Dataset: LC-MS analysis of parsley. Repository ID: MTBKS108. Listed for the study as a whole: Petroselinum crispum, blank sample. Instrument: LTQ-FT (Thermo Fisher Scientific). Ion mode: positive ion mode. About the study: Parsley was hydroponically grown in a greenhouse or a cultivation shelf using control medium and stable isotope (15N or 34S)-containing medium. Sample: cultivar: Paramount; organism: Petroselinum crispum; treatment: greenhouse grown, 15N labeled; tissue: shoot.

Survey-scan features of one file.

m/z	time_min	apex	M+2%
354.216	101.86	3.9e5	-
601.345	101.86	3.1e5	6
722.438	101.86	2.9e5	6
692.428	102.07	1.8e5	8
664.394	102.10	2.8e7	10
685.324	102.10	3.8e6	12
669.351	102.10	1.7e6	7
221.469	102.10	8.7e5	-
332.197	102.10	7.9e5	-
678.412	102.10	5.2e5	7
557.319	102.10	5.1e5	4
332.202	102.10	4.7e5	-
647.369	102.10	4.1e5	7
685.303	102.13	1.4e5	12
310.184	102.24	3.4e5	-
778.514	102.24	1.3e5	-
641.279	102.31	1.4e5	13
620.367	102.33	3.2e7	12
206.793	102.33	9.8e5	-
310.184	102.33	8.8e5	-
513.292	102.33	8.0e5	5
310.188	102.33	5.3e5	-
648.402	102.33	3.7e5	9
704.428	102.33	3.1e5	9
603.343	102.33	2.8e5	6
690.413	102.33	2.3e5	7
687.413	102.33	1.9e5	-
641.298	102.36	4.6e6	13
625.324	102.36	2.7e6	6
634.385	102.36	1.0e6	7
623.370	102.36	7.2e5	2
213.770	102.36	1.4e5	-
320.649	102.36	1.3e5	-
192.117	102.50	4.2e5	-
288.171	102.52	5.6e5	-
469.266	102.57	1.0e6	4
660.402	102.57	8.3e5	6
576.327	102.57	5.8e5	9
643.386	102.57	2.7e5	8
576.341	102.60	2.7e7	11
597.271	102.60	4.4e6	14
581.297	102.60	4.0e6	8
590.358	102.60	1.6e6	7
192.117	102.60	8.1e5	-
604.375	102.60	7.6e5	6
646.386	102.60	5.3e5	5
288.175	102.60	4.5e5	-
288.672	102.60	3.1e5	-
629.371	102.60	1.6e5	-
199.094	102.60	1.3e5	-
577.334	102.63	3.8e5	-
597.255	102.63	1.5e5	15
534.313	102.78	1.2e6	-
177.441	102.78	3.6e5	-
664.396	102.78	2.3e5	9
532.315	102.86	2.0e7	8
553.245	102.86	3.4e6	12
546.331	102.86	1.9e6	7
616.374	102.86	1.2e6	6
560.347	102.86	9.2e5	6
425.239	102.86	7.1e5	5
177.441	102.86	6.2e5	-
602.359	102.86	5.6e5	7
266.158	102.86	5.5e5	-
266.161	102.86	3.4e5	-
266.659	102.86	1.7e5	-
532.304	102.89	5.4e5	-
533.309	102.89	3.2e5	-
547.330	102.89	1.4e5	-
537.271	102.92	4.0e6	7
620.369	103.00	3.9e5	6
491.316	103.03	6.9e5	-
513.298	103.06	2.7e5	-
898.544	103.06	1.8e5	-
555.312	103.10	1.5e5	-
489.283	103.13	1.7e5	-
489.291	103.16	3.0e6	5
509.218	103.16	2.0e6	11
502.305	103.16	1.2e6	7
516.321	103.16	6.1e5	7
381.213	103.16	3.5e5	4
488.289	103.18	1.3e7	8
493.244	103.18	2.1e6	7
572.347	103.18	8.4e5	7
558.332	103.18	3.5e5	8
244.145	103.18	3.1e5	-
244.147	103.18	2.1e5	-
162.765	103.21	3.9e5	-
489.285	103.21	1.8e5	-
576.342	103.30	5.3e5	7
854.517	103.30	2.2e5	9
617.420	103.48	1.3e6	6
639.403	103.48	1.5e5	8
444.263	103.54	2.2e6	7
810.490	103.54	1.8e5	9
458.279	103.54	1.3e5	13
465.193	103.57	3.5e5	10
449.219	103.57	2.6e5	9
445.263	103.57	1.6e5	14
299.705	103.60	2.2e5	-
